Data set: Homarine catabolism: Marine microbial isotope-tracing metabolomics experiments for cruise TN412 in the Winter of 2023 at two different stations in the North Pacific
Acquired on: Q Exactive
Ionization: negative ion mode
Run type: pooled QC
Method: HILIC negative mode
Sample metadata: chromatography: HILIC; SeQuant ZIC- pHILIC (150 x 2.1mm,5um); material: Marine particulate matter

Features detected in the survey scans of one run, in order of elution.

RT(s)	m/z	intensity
1348	184.937	1.3e5
1348	225.089	5.5e4
1348	211.912	5.3e4
1349	213.074	1.2e5
1350	120.056	5.3e5
1351	122.966	8.5e4
1352	214.081	1.3e5
1352	142.962	4.8e4
1353	265.910	5.1e4
1355	94.979	4.6e5
1355	61.036	6.8e4
1356	61.003	6.7e4
1357	61.017	2.7e5
1361	158.071	6.1e4
1361	207.088	5.2e4
1361	199.073	5.2e4
1362	121.051	4.7e5
1362	137.046	9.6e4
1363	146.046	5.7e4
1365	228.932	7.2e4
1367	61.036	6.7e4
1367	61.004	5.4e4
1367	215.009	5.1e4
1368	61.987	5.5e5
1369	226.073	5.1e4
1372	243.100	4.7e4
1373	213.074	1.2e5
1375	61.002	1.2e5
1375	174.940	7.0e4
1378	103.029	5.1e4
1379	162.959	2.2e5
1379	61.017	2.1e5
1379	294.904	6.1e4
1379	207.088	4.8e4
1380	207.953	5.7e4
1381	122.966	1.6e5
1381	61.027	6.1e4
1382	107.024	5.1e5
1382	163.050	6.5e4
1382	246.100	5.4e4
1382	190.974	1.5e5
1388	61.017	1.6e5
1388	228.932	1.2e5
1390	122.966	3.0e5
1390	100.984	2.8e5
1391	76.990	4.3e5
1391	134.981	1.9e5
1391	121.028	1.1e5
1391	61.002	8.7e4
1391	191.975	8.4e4
1391	93.019	4.8e4
1392	61.017	4.1e5
1393	75.993	4.1e5
1393	211.912	5.1e4
1394	112.039	1.8e5
1395	145.040	5.0e4
1395	208.949	5.4e4
1395	98.966	5.2e4
1396	78.918	5.0e4
1397	119.024	3.3e5
1397	117.020	1.5e5
1397	164.939	5.2e4
1401	206.952	1.8e5
1401	192.972	8.1e4
1402	135.030	1.9e5
1402	96.969	1.5e5
1403	94.992	2.0e5
1404	76.990	4.5e5
1405	174.030	5.9e4
1405	103.029	4.9e4
1406	61.027	6.2e4
1406	122.071	5.5e4
1409	66.017	5.4e4
1410	75.008	3.9e5
1410	230.105	5.9e4
1410	80.013	5.1e4
1411	84.008	2.1e5
1413	116.927	3.2e5
1413	61.998	1.1e5
1413	164.065	5.0e4
1414	121.040	5.5e5
1414	119.024	4.7e5
1414	75.008	4.5e5
1414	139.050	2.9e5
1414	97.003	2.1e5
1414	77.013	5.8e4
1414	80.000	5.0e4
1414	80.024	4.8e4
1415	150.959	7.5e4
1417	133.984	1.8e5
1417	61.004	6.8e4
1417	117.928	5.7e4
1417	78.958	4.9e4
1419	214.081	1.0e5
1420	190.918	6.3e4
1421	97.040	5.8e5
1421	100.003	2.0e5
1421	99.008	6.2e4
1421	61.017	2.2e5
1421	61.001	1.5e5
